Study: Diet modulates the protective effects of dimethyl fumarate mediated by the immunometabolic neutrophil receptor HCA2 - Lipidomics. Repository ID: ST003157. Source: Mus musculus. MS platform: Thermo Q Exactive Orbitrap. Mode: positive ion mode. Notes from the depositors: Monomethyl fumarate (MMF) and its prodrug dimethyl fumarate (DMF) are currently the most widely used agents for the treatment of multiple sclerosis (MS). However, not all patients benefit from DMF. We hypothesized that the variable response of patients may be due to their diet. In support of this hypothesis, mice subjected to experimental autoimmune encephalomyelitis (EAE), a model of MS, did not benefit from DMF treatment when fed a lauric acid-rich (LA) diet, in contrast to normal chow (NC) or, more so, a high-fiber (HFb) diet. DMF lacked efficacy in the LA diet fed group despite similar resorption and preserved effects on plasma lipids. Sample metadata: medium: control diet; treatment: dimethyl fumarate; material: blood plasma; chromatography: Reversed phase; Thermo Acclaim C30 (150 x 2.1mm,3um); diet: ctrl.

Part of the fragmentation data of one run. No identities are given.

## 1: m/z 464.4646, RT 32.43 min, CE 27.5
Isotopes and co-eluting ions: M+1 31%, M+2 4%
91.9508=0.136|95.8747=0.044|200.1915=0.045|327.7475=0.049|464.4662=1.000

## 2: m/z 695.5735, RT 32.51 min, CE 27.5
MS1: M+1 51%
56.4473=0.479|57.7782=0.453|60.1722=0.463|61.3460=0.556|65.3296=0.492|91.4726=0.495|91.9505=1.000|131.3492=0.489|
134.2695=0.614|257.8197=0.623|316.4333=0.597

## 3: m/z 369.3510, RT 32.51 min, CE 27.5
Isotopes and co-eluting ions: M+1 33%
75.0651=0.363|215.0042=0.413|282.8972=0.425|369.3502=1.000

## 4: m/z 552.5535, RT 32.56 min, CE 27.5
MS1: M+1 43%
63.0200=0.016|91.9493=0.038|91.9543=0.020|105.1039=0.020|128.1640=0.017|246.9606=0.018|492.4973=1.000|524.7708=0.023|
538.3802=0.024|552.5464=0.022

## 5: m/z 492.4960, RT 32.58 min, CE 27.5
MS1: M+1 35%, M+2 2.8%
59.6267=0.048|68.8500=0.053|91.9524=0.147|203.1784=0.064|492.4968=1.000

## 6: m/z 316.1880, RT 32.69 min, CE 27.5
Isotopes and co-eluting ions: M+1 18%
89.9235=0.029|91.9522=0.076|229.1322=0.037|256.2638=0.056|260.1273=0.052|316.1891=1.000

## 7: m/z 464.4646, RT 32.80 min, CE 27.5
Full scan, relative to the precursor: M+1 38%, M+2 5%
91.9515=0.109|103.0905=0.045|117.9373=0.049|347.6707=0.049|383.8727=0.045|406.3394=0.049|464.4658=1.000

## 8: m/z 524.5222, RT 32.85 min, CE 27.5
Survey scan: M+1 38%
60.9141=0.014|67.0543=0.016|67.0576=0.014|91.9493=0.018|91.9539=0.031|155.1552=0.016|218.0028=0.018|464.4659=1.000|
484.5399=0.019|495.1684=0.020|506.5160=0.020|522.9523=0.019

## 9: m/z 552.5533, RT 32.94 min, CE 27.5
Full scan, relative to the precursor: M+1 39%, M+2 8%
77.9136=0.016|91.9216=0.017|91.9501=0.022|91.9554=0.021|94.9575=0.017|109.9666=0.017|137.8943=0.017|160.8126=0.018|
167.0859=0.019|178.2312=0.017|454.4540=0.020|492.4976=1.000|506.1173=0.020|514.0839=0.021

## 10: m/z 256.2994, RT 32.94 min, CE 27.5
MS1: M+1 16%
60.0813=0.012|256.3007=1.000

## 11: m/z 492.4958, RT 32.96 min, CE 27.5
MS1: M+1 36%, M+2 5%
61.0891=0.050|91.9485=0.078|91.9536=0.114|119.8456=0.051|269.1259=0.051|431.3649=0.079|484.6862=0.061|492.4974=1.000

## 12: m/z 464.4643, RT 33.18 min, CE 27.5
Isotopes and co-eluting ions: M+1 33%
80.9807=0.037|91.9512=0.088|169.9265=0.037|281.0611=0.047|327.3266=0.045|333.6521=0.048|464.4666=1.000

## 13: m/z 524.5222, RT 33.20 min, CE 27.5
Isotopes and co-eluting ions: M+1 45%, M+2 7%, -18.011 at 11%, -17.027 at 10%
73.9674=0.015|78.9175=0.015|91.9512=0.059|330.1720=0.017|434.2381=0.017|464.4660=1.000

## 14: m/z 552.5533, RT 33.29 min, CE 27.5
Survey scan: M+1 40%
91.9510=0.050|291.0718=0.019|492.4975=1.000|534.9711=0.023

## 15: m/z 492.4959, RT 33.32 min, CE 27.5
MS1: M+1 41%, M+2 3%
51.0293=0.041|58.9459=0.045|82.9329=0.053|91.9511=0.161|268.2487=0.056|313.2433=0.057|492.4974=1.000

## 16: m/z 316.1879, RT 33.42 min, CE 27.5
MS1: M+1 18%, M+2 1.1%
68.0045=0.031|79.9048=0.030|91.9501=0.058|91.9554=0.036|208.2482=0.030|223.7660=0.034|227.9579=0.030|260.1245=0.033|
316.1894=1.000

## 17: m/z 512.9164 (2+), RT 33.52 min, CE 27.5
71.5134=0.490|78.6681=0.472|91.9486=0.856|91.9535=0.864|124.1880=0.484|143.8285=0.507|233.9445=0.590|240.9688=1.000|
250.6647=0.534|515.0585=0.640|697.2510=0.604|859.0812=0.617|869.3469=0.681|871.8375=0.643

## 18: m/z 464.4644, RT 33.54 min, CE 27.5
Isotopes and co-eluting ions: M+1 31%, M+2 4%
91.9490=0.045|91.9539=0.052|139.1645=0.037|464.4662=1.000

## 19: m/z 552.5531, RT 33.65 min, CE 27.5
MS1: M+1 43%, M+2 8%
69.9259=0.016|78.9121=0.015|91.9498=0.037|93.0376=0.022|154.0491=0.020|211.0280=0.019|457.1830=0.019|492.4973=1.000|
492.5705=0.039|552.5507=0.027

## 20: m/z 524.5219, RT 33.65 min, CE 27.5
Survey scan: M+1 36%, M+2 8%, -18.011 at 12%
91.9485=0.031|91.9538=0.034|405.8354=0.028|464.4661=1.000|524.5175=0.026

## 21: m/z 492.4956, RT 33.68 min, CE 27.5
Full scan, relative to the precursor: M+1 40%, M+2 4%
54.7215=0.059|66.2300=0.054|71.6795=0.049|75.1582=0.045|91.9498=0.113|411.7676=0.051|492.4974=1.000

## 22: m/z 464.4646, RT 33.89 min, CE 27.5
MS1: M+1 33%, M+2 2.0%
62.9138=0.032|73.0480=0.035|91.9498=0.097|214.9843=0.047|305.6816=0.053|464.4664=1.000

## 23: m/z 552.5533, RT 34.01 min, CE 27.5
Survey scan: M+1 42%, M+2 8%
67.8802=0.017|78.0888=0.014|91.9497=0.026|91.9545=0.018|343.1347=0.018|492.4977=1.000

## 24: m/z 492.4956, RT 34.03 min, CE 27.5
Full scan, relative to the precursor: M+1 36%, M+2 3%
65.9479=0.043|91.9485=0.065|91.9537=0.109|152.1298=0.047|163.8230=0.056|248.1318=0.054|275.2766=0.055|311.3796=0.048|
492.4972=1.000

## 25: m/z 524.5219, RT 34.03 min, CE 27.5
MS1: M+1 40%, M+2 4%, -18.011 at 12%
91.9525=0.040|109.8713=0.015|346.8274=0.023|370.3783=0.016|456.2954=0.021|464.4661=1.000

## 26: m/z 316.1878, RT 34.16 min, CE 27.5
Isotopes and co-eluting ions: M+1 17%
57.9298=0.027|91.9521=0.058|256.2656=0.046|298.7914=0.032|316.1895=1.000

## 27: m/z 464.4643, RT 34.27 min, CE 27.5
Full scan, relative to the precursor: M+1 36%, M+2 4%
91.9512=0.111|121.1200=0.038|233.0154=0.040|261.1587=0.038|464.4660=1.000

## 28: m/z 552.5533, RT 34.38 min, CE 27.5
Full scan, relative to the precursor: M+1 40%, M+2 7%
54.9150=0.018|77.8743=0.016|91.9488=0.028|91.9538=0.034|113.1461=0.020|154.8839=0.019|492.4421=0.012|492.4971=1.000|
492.5699=0.029|507.8622=0.018|520.7186=0.022|531.7555=0.021

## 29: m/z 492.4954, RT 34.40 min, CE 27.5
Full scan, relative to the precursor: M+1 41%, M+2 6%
91.9503=0.150|144.9260=0.054|195.2079=0.053|492.4967=1.000

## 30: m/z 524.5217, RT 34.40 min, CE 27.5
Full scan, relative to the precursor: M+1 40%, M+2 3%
91.9517=0.040|92.0529=0.015|159.1054=0.016|286.0554=0.017|360.8429=0.031|405.8374=0.026|435.3394=0.018|464.4662=1.000

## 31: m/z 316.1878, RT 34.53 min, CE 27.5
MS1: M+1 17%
68.0547=0.030|91.9495=0.064|91.9541=0.041|98.0283=0.032|256.2647=0.051|260.1272=0.063|316.1895=1.000

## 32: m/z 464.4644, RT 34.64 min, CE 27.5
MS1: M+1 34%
89.0360=0.034|91.9521=0.081|318.7948=0.044|464.4663=1.000

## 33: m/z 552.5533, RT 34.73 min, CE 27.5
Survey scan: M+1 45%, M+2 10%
91.9480=0.030|91.9533=0.035|143.1604=0.015|240.2003=0.014|353.1807=0.020|396.7807=0.016|459.2963=0.020|492.4978=1.000|
492.5574=0.016|507.0834=0.018|552.5469=0.027

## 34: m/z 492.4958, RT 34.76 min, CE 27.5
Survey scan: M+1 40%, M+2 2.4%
91.9512=0.148|320.7160=0.051|403.6926=0.062|492.4977=1.000

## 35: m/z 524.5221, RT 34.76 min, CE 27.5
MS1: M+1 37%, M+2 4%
51.2855=0.015|51.4443=0.017|51.6069=0.044|56.5538=0.016|58.6101=0.018|60.4883=0.018|62.4103=0.017|91.9524=0.053|
92.0527=0.024|137.6588=0.020|205.6871=0.019|207.5685=0.021|449.5843=0.020|464.4661=1.000

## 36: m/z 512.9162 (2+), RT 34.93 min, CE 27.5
71.4041=0.486|78.1345=0.476|91.9529=1.000|175.7555=0.643|235.4160=0.529|243.4525=0.632|313.5134=0.530|366.1682=0.633|
389.4315=0.616|401.8770=0.550|501.7202=0.561

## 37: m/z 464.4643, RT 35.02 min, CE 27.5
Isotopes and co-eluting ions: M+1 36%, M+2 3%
61.0293=0.038|91.9537=0.048|101.9874=0.037|130.8881=0.038|136.8861=0.034|386.2075=0.043|464.4661=1.000

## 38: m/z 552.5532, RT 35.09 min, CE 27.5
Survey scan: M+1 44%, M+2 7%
67.8840=0.013|91.9507=0.045|157.1863=0.014|164.1346=0.014|174.1235=0.017|218.9220=0.015|316.0081=0.015|492.4974=1.000|
552.5469=0.017

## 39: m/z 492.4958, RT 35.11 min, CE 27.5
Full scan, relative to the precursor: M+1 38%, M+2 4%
61.0212=0.043|91.9476=0.053|91.9530=0.127|92.1005=0.052|186.9598=0.051|241.7711=0.047|492.4975=1.000

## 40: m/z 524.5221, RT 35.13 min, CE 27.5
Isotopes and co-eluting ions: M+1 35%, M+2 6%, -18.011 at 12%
62.8948=0.014|91.9498=0.034|91.9546=0.017|111.9926=0.015|346.8265=0.024|398.0079=0.016|464.4661=1.000|524.5201=0.027

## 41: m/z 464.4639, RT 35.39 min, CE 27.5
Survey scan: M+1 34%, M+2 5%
60.0591=0.033|91.9519=0.109|147.0825=0.044|227.7797=0.045|464.4661=1.000

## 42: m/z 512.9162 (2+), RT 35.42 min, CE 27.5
76.5395=0.515|86.8001=0.419|91.5993=0.489|91.9481=0.954|91.9537=1.000|116.3223=0.435|123.7286=0.534|310.2662=0.535|
504.1136=0.539|569.9375=0.606|655.0475=0.570

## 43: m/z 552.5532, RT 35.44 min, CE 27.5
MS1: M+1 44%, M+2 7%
74.0947=0.014|85.0986=0.013|91.9495=0.036|91.9547=0.025|123.9936=0.018|170.2168=0.014|179.0547=0.019|186.7804=0.018|
482.3230=0.018|492.4975=1.000

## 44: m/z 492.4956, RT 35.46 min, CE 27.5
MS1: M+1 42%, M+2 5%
55.9018=0.039|91.9482=0.047|91.9530=0.106|187.8559=0.049|354.8788=0.061|492.4978=1.000

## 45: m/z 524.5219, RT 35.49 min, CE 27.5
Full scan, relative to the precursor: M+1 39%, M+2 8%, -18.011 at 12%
84.0603=0.015|91.9488=0.022|91.9538=0.030|101.0243=0.014|194.9735=0.015|204.8810=0.015|238.2656=0.014|346.8227=0.027|
398.9796=0.014|405.8360=0.026|464.4662=1.000|524.5170=0.020

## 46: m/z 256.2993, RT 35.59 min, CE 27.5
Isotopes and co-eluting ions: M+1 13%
60.0813=0.011|256.3006=1.000

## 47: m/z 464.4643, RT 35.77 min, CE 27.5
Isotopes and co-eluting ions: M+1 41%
74.1016=0.032|91.9513=0.107|237.9838=0.041|262.9573=0.040|393.3837=0.046|423.2350=0.040|464.4662=1.000

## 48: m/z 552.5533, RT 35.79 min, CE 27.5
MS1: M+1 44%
91.9507=0.029|105.9073=0.014|124.9502=0.014|249.0344=0.015|492.4974=1.000|499.0382=0.018

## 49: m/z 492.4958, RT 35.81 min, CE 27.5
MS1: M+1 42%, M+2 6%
91.9496=0.087|148.8123=0.046|151.8262=0.041|194.0474=0.042|492.4982=1.000

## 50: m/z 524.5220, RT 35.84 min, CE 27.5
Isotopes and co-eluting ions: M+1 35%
77.0519=0.013|86.0175=0.015|91.9509=0.036|92.0530=0.020|93.0370=0.018|145.1198=0.016|231.9306=0.017|296.1844=0.017|
312.3372=0.018|405.8369=0.023|464.4661=1.000|524.5209=0.022

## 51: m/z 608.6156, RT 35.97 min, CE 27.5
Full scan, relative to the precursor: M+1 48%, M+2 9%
51.9208=0.031|60.9506=0.046|78.0142=0.026|548.5599=1.000|548.6369=0.028

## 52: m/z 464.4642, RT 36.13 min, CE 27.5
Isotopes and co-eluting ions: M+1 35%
91.9517=0.105|182.0961=0.035|187.1703=0.047|351.2227=0.042|352.2809=0.039|359.8156=0.051|438.4576=0.036|464.4655=1.000

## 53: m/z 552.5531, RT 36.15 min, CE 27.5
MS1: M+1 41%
51.9774=0.013|91.9494=0.036|91.9547=0.017|202.9523=0.015|220.8353=0.014|490.1525=0.015|492.4974=1.000

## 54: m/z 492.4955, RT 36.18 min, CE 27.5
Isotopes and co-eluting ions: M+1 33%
55.0708=0.039|91.9503=0.121|454.7849=0.045|492.4975=1.000

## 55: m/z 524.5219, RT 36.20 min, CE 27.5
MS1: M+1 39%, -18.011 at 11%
91.9510=0.045|159.1084=0.017|184.1456=0.016|198.1157=0.016|375.3594=0.019|405.8395=0.022|411.7844=0.015|464.4661=1.000

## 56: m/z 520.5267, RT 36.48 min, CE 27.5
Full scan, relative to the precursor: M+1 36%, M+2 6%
59.7533=0.085|59.7999=0.074|60.7291=0.081|67.2427=0.113|91.9499=0.202|103.3444=0.118|486.4453=0.113|520.5292=1.000

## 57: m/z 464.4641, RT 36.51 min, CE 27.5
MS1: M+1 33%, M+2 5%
89.0986=0.035|91.9504=0.104|108.0420=0.034|290.2444=0.037|331.6681=0.036|336.8025=0.051|380.6665=0.041|464.4659=1.000

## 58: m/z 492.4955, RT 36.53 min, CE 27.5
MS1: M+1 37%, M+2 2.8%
91.9504=0.119|113.0281=0.033|182.7914=0.042|191.7899=0.041|375.9926=0.040|492.4969=1.000

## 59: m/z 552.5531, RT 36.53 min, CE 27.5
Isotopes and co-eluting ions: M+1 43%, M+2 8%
58.0753=0.013|90.9512=0.014|91.9507=0.048|135.9555=0.017|457.2227=0.018|483.5707=0.018|492.4976=1.000

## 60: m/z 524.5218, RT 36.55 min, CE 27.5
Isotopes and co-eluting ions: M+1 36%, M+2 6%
91.9529=0.027|362.1017=0.017|392.8822=0.016|405.8371=0.025|423.8523=0.021|464.4661=1.000
